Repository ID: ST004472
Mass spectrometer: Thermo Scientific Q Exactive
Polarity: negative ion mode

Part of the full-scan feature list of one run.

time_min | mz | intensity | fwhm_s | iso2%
9.34 | 196.024 | 1.4e5 | 19 | -
9.34 | 83.025 | 5.2e5 | 10 | -
9.34 | 286.088 | 2.1e5 | 13 | -
9.34 | 150.055 | 1.8e5 | 26 | -
9.34 | 167.065 | 1.2e5 | 17 | -
9.35 | 203.023 | 4.0e5 | 30 | -
9.35 | 269.126 | 1.9e5 | 12 | -
9.36 | 123.902 | 1.7e5 | 44 | -
9.36 | 272.099 | 4.3e5 | 17 | 15
9.37 | 334.093 | 2.1e5 | 7 | -
9.37 | 111.009 | 1.6e5 | 15 | -
9.37 | 103.003 | 1.5e5 | 26 | -
9.37 | 176.981 | 1.3e5 | 41 | -
9.37 | 322.114 | 1.7e5 | 14 | -
9.38 | 321.130 | 1.6e5 | 12 | -
9.39 | 322.069 | 3.8e5 | 10 | -
9.39 | 199.055 | 2.6e5 | 9 | -
9.39 | 102.019 | 2.2e5 | 7 | -
9.39 | 145.025 | 2.0e5 | 7 | -
9.39 | 253.031 | 1.2e5 | 7 | -
9.39 | 88.004 | 3.0e5 | 11 | -
9.39 | 286.141 | 1.5e5 | 7 | -
9.39 | 166.051 | 1.3e5 | 23 | -
9.40 | 173.082 | 4.9e5 | 7 | -
9.40 | 82.030 | 1.2e5 | 10 | -
9.40 | 196.061 | 9.1e5 | 7 | -
9.40 | 188.075 | 3.3e5 | 6 | -
9.40 | 98.024 | 3.2e5 | 24 | -
9.40 | 313.086 | 1.8e5 | 7 | -
9.40 | 147.030 | 1.5e5 | 6 | -
9.40 | 77.015 | 1.4e5 | 10 | -
9.40 | 177.040 | 1.3e5 | 8 | -
9.41 | 147.045 | 8.3e5 | 2 | -
9.41 | 173.093 | 5.3e5 | 8 | -
9.41 | 350.109 | 4.5e5 | 7 | -
9.41 | 126.019 | 4.2e5 | 11 | -
9.41 | 158.020 | 3.8e5 | 7 | -
9.41 | 317.048 | 3.6e5 | 6 | -
9.41 | 173.056 | 2.7e5 | 8 | -
9.41 | 203.103 | 2.3e5 | 5 | -
9.41 | 575.142 | 1.9e5 | 6 | -
9.41 | 294.094 | 1.8e5 | 7 | -
9.42 | 261.028 | 5.8e5 | 6 | -
9.42 | 175.024 | 4.9e5 | 7 | -
9.42 | 344.098 | 4.8e5 | 7 | -
9.42 | 221.066 | 3.6e5 | 7 | -
9.42 | 250.068 | 3.3e5 | 7 | -
9.42 | 139.051 | 1.9e5 | 7 | -
9.42 | 217.102 | 1.6e5 | 9 | -
9.42 | 217.083 | 1.6e5 | 6 | -
9.42 | 244.130 | 1.5e5 | 6 | -
9.42 | 206.030 | 1.2e5 | 6 | -
9.42 | 181.029 | 2.6e5 | 9 | -
9.42 | 145.050 | 1.8e5 | 7 | -
9.42 | 319.094 | 1.2e5 | 6 | -
9.42 | 100.004 | 1.1e5 | 86 | -
9.43 | 287.034 | 4.4e5 | 6 | -
9.43 | 196.072 | 3.4e5 | 8 | -
9.43 | 675.095 | 3.0e5 | 4 | -
9.43 | 99.045 | 2.5e5 | 6 | -
9.43 | 339.048 | 2.2e5 | 7 | -
9.43 | 197.808 | 2.0e5 | 11 | -
9.43 | 203.067 | 1.9e5 | 6 | -
9.43 | 158.939 | 1.8e5 | 6 | -
9.43 | 259.119 | 1.7e5 | 7 | -
9.43 | 108.029 | 1.6e5 | 6 | -
9.43 | 145.061 | 1.5e5 | 6 | -
9.43 | 132.030 | 1.5e5 | 6 | -
9.43 | 195.810 | 1.4e5 | 13 | -
9.43 | 238.089 | 1.3e5 | 7 | -
9.43 | 475.189 | 1.3e5 | 6 | -
9.43 | 527.133 | 1.3e5 | 6 | -
9.43 | 114.019 | 1.2e5 | 20 | -
9.43 | 306.040 | 3.1e5 | 6 | -
9.43 | 105.019 | 2.5e5 | 7 | -
9.43 | 342.083 | 1.2e5 | 6 | -
9.44 | 165.019 | 3.0e5 | 6 | -
9.44 | 279.094 | 2.9e5 | 8 | -
9.44 | 131.139 | 1.7e5 | 8 | -
9.44 | 309.109 | 1.1e5 | 7 | -
9.45 | 147.045 | 7.1e5 | 11 | -
9.45 | 73.029 | 5.0e5 | 6 | -
9.45 | 436.969 | 1.8e5 | 5 | -
9.45 | 497.172 | 1.8e5 | 7 | -
9.45 | 127.990 | 1.4e5 | 6 | -
9.45 | 259.073 | 1.2e5 | 8 | -
9.45 | 135.030 | 2.7e5 | 18 | -
9.45 | 96.960 | 1.6e5 | 22 | -
9.45 | 112.040 | 1.4e5 | 14 | -
9.46 | 143.107 | 4.5e5 | 177 | -
9.46 | 127.076 | 1.5e5 | 22 | -
9.46 | 199.969 | 9.5e5 | 9 | -
9.46 | 73.029 | 4.6e5 | 2 | -
9.46 | 171.139 | 3.0e5 | 312 | -
9.46 | 171.066 | 1.7e5 | 10 | -
9.48 | 395.002 | 1.2e5 | 10 | -
9.48 | 129.092 | 2.4e5 | 206 | -
9.49 | 117.019 | 2.2e5 | 27 | -
9.49 | 164.140 | 1.5e5 | 4 | -
9.49 | 137.892 | 2.4e5 | 11 | -
9.49 | 106.041 | 2.2e5 | 2 | -
9.49 | 99.926 | 1.7e5 | 13 | -
9.50 | 92.928 | 3.0e5 | 3 | -
9.50 | 295.050 | 2.8e5 | 12 | -
9.50 | 302.099 | 1.2e5 | 6 | -
9.51 | 255.233 | 8.5e5 | 207 | -
9.51 | 85.999 | 4.2e5 | 4 | -
9.51 | 135.894 | 7.4e5 | 13 | -
9.51 | 254.015 | 4.8e5 | 66 | -
9.51 | 357.109 | 2.4e5 | 10 | -
9.51 | 194.905 | 2.1e5 | 13 | -
9.51 | 113.060 | 1.5e5 | 18 | -
9.52 | 132.900 | 2.8e5 | 10 | -
9.52 | 284.267 | 1.4e5 | 55 | -
9.53 | 131.139 | 2.7e5 | 2 | -
9.53 | 74.024 | 1.5e5 | 2 | -
9.53 | 89.024 | 9.3e5 | 4 | -
9.54 | 117.928 | 1.7e5 | 11 | -
9.54 | 171.102 | 1.4e5 | 218 | -
9.54 | 153.868 | 3.0e5 | 19 | -
9.54 | 199.170 | 2.2e5 | 117 | -
9.54 | 155.865 | 1.9e5 | 14 | -
9.55 | 170.079 | 2.0e5 | 13 | -
9.55 | 278.054 | 1.4e5 | 9 | -
9.56 | 284.167 | 1.9e5 | 12 | -
9.56 | 133.094 | 1.2e5 | 18 | -
9.57 | 242.078 | 5.3e5 | 27 | -
9.57 | 94.925 | 4.4e5 | 5 | -
9.57 | 210.931 | 1.4e5 | 24 | -
9.57 | 299.138 | 1.3e5 | 13 | -
9.57 | 373.172 | 1.8e5 | 9 | -
9.58 | 213.093 | 2.2e5 | 38 | -
9.58 | 164.004 | 1.3e5 | 13 | -
9.58 | 74.024 | 1.8e5 | 4 | -
9.59 | 261.181 | 1.0e6 | 15 | -
9.59 | 76.970 | 2.1e5 | 18 | -
9.59 | 115.040 | 4.2e5 | 6 | -
9.59 | 166.064 | 2.4e5 | 15 | -
9.59 | 156.018 | 1.1e5 | 27 | -
9.60 | 94.925 | 3.9e5 | 3 | -
9.60 | 131.139 | 2.8e5 | 2 | -
9.61 | 106.041 | 6.3e5 | 1 | -
9.61 | 101.061 | 4.3e5 | 49 | -
9.61 | 256.236 | 1.8e5 | 154 | -
9.61 | 132.087 | 1.3e5 | 21 | -
9.61 | 109.040 | 1.2e5 | 2 | -
9.61 | 73.029 | 5.3e5 | 9 | -
9.61 | 379.030 | 1.3e5 | 11 | -
9.62 | 175.001 | 2.5e5 | 38 | -
9.62 | 294.179 | 2.7e5 | 58 | -
9.62 | 329.152 | 2.1e5 | 46 | -
9.62 | 130.957 | 1.6e5 | 19 | -
9.62 | 121.014 | 1.3e5 | 51 | -
9.63 | 188.046 | 7.2e5 | 19 | 33
9.63 | 106.041 | 6.6e5 | 2 | -
9.63 | 283.264 | 5.0e5 | 194 | -
9.63 | 223.028 | 1.6e5 | 13 | -
9.63 | 89.024 | 7.6e5 | 2 | -
9.63 | 97.965 | 1.1e5 | 6 | -
9.64 | 85.999 | 4.3e5 | 5 | -
9.64 | 86.024 | 1.3e5 | 83 | -
9.64 | 221.990 | 8.3e5 | 14 | 12
9.64 | 73.029 | 5.4e5 | 7 | -
9.64 | 265.074 | 1.9e5 | 97 | -
9.65 | 343.053 | 7.7e5 | 15 | -
9.65 | 173.004 | 6.5e5 | 36 | -
9.65 | 131.043 | 3.1e5 | 6 | -
9.65 | 208.934 | 2.9e5 | 29 | -
9.65 | 228.064 | 2.1e5 | 22 | -
9.65 | 196.994 | 1.2e5 | 29 | -
9.65 | 227.079 | 1.2e5 | 11 | -
9.65 | 159.085 | 1.2e5 | 39 | -
9.65 | 96.969 | 2.5e5 | 34 | -
9.66 | 119.947 | 5.1e5 | 3 | -
9.66 | 157.908 | 1.1e5 | 13 | -
9.67 | 115.076 | 4.3e5 | 135 | -
9.67 | 87.009 | 2.1e5 | 40 | -
9.69 | 202.026 | 1.1e5 | 12 | -
9.70 | 217.003 | 1.4e5 | 10 | -
9.70 | 236.105 | 1.2e5 | 50 | -
9.70 | 215.014 | 1.2e5 | 43 | -
9.71 | 182.930 | 6.0e5 | 24 | -
9.71 | 210.949 | 3.2e5 | 26 | -
9.71 | 184.927 | 2.7e5 | 24 | -
9.71 | 76.970 | 2.1e5 | 23 | -
9.72 | 155.911 | 1.4e5 | 18 | -
9.73 | 156.001 | 1.4e5 | 65 | -
9.74 | 94.925 | 4.2e5 | 2 | -
9.74 | 115.040 | 4.0e5 | 3 | -
9.74 | 235.072 | 1.8e5 | 28 | -
9.75 | 131.042 | 2.3e5 | 11 | -
9.75 | 162.839 | 2.1e5 | 12 | -
9.75 | 160.841 | 1.5e5 | 13 | -
9.75 | 203.023 | 1.5e5 | 12 | -
9.76 | 89.024 | 8.0e5 | 28 | -
9.76 | 119.947 | 5.4e5 | 2 | -
9.76 | 94.925 | 4.1e5 | 2 | -
9.76 | 301.120 | 1.2e5 | 22 | -
9.78 | 106.041 | 1.3e5 | 2 | -
9.79 | 173.056 | 5.4e5 | 6 | -
